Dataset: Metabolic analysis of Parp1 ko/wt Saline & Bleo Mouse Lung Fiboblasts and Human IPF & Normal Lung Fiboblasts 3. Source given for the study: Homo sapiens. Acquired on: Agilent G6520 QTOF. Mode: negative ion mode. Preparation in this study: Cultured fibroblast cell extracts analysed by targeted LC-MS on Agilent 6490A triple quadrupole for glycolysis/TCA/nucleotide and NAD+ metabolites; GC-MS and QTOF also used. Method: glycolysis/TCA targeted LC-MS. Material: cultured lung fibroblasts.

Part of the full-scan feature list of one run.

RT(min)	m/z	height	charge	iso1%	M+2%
26.00	325.013	7.3e2	-	-	-
26.00	186.971	6.1e2	-	-	-
26.02	193.052	1.1e3	-	-	-
26.03	292.891	1.2e3	-	-	-
26.03	233.924	1.2e3	-	-	-
26.03	310.900	7.9e2	-	-	-
26.05	256.235	7.9e2	-	-	-
26.05	1010.019	5.5e2	-	-	-
26.10	116.971	6.7e2	-	-	-
26.12	1007.998	6.8e2	-	-	-
26.15	909.055	7.0e2	-	-	-
26.17	214.913	6.0e2	-	-	-
26.17	325.019	5.7e2	-	-	-
26.18	263.054	8.1e2	-	-	-
26.18	857.977	7.9e2	-	-	-
26.18	1010.030	5.9e2	-	-	-
26.20	364.886	6.7e2	-	-	-
26.20	978.969	5.9e2	-	-	-
26.21	194.906	1.5e3	-	-	-
26.21	314.903	9.5e2	-	-	-
26.23	208.072	7.8e2	-	-	-
26.23	311.909	5.6e2	-	-	-
26.30	256.232	6.6e2	-	-	-
26.33	959.978	8.9e2	-	-	-
26.33	314.904	7.4e2	-	-	-
26.33	256.236	5.9e2	-	-	-
26.33	276.931	5.8e2	-	-	-
26.35	364.890	8.0e2	-	-	-
26.35	235.176	5.7e2	-	-	-
26.35	174.060	5.7e2	-	-	-
26.36	285.098	1.3e3	-	-	-
26.36	233.923	1.1e3	-	-	-
26.38	209.934	1.0e3	-	-	-
26.40	195.034	5.9e2	-	-	-
26.41	116.968	8.6e2	-	-	-
26.41	112.983	7.1e2	-	-	-
26.41	299.005	5.7e2	-	-	-
26.43	248.046	7.9e2	-	-	-
26.43	255.821	7.1e2	-	-	-
26.45	256.234	7.7e2	-	-	-
26.45	325.016	7.3e2	-	-	-
26.45	259.920	7.3e2	-	-	-
26.45	94.980	6.1e2	-	-	-
26.48	982.276	1.1e3	-	-	-
26.50	271.084	6.4e2	-	-	-
26.51	983.997	1.1e3	-	-	-
26.51	693.971	5.6e2	-	-	-
26.58	119.135	9.8e2	-	-	-
26.60	1010.018	6.7e2	-	-	-
26.60	364.886	6.0e2	-	-	-
26.63	195.809	9.5e2	-	-	-
26.63	339.028	7.8e2	-	-	-
26.63	931.711	6.1e2	-	-	-
26.65	115.075	6.2e2	-	-	-
26.66	940.010	6.0e2	-	-	-
26.70	186.972	6.6e2	-	-	-
26.70	94.979	5.6e2	-	-	-
26.71	709.939	5.8e2	-	-	-
26.73	263.054	8.0e2	-	-	-
26.75	292.890	1.3e3	-	-	-
26.75	171.134	8.5e2	-	-	-
26.75	192.960	6.3e2	-	-	-
26.75	978.976	6.0e2	-	-	-
26.76	470.251	7.8e2	-	-	-
26.76	882.022	6.9e2	-	-	-
26.78	241.215	5.7e2	-	-	-
26.79	155.944	1.1e3	-	-	-
26.79	248.043	8.8e2	-	-	-
26.79	177.040	6.7e2	-	-	-
26.79	433.294	6.4e2	-	-	-
26.81	257.817	1.1e3	-	-	-
26.83	263.049	8.6e2	-	-	-
26.83	336.899	6.6e2	-	-	-
26.84	1005.980	8.0e2	-	-	-
26.84	416.268	5.6e2	-	-	-
26.88	305.022	6.8e2	-	-	-
26.88	661.373	6.1e2	-	-	-
26.89	470.255	8.9e2	-	-	-
26.89	325.020	6.0e2	-	-	-
26.91	197.806	9.6e2	-	-	-
26.91	233.925	7.7e2	-	-	-
26.93	194.906	7.8e2	-	-	-
26.93	209.066	5.7e2	-	-	-
26.96	1176.232	1.3e3	-	-	-
26.96	489.282	1.1e3	-	-	-
26.96	171.137	9.9e2	-	-	-
26.96	607.379	5.7e2	-	-	-
26.96	223.017	5.6e2	-	-	-
26.98	155.946	1.3e3	-	-	-
26.98	219.844	7.9e2	-	-	-
26.98	856.989	6.3e2	-	-	-
26.99	444.240	6.8e2	-	-	-
26.99	994.022	6.1e2	-	-	-
26.99	472.247	5.7e2	-	-	-
27.01	116.970	1.0e3	-	-	-
27.01	299.004	8.2e2	-	-	-
27.01	199.167	7.8e2	-	-	-
27.01	635.358	6.9e2	-	-	-
27.01	515.281	6.8e2	-	-	-
27.03	209.068	6.8e2	-	-	-
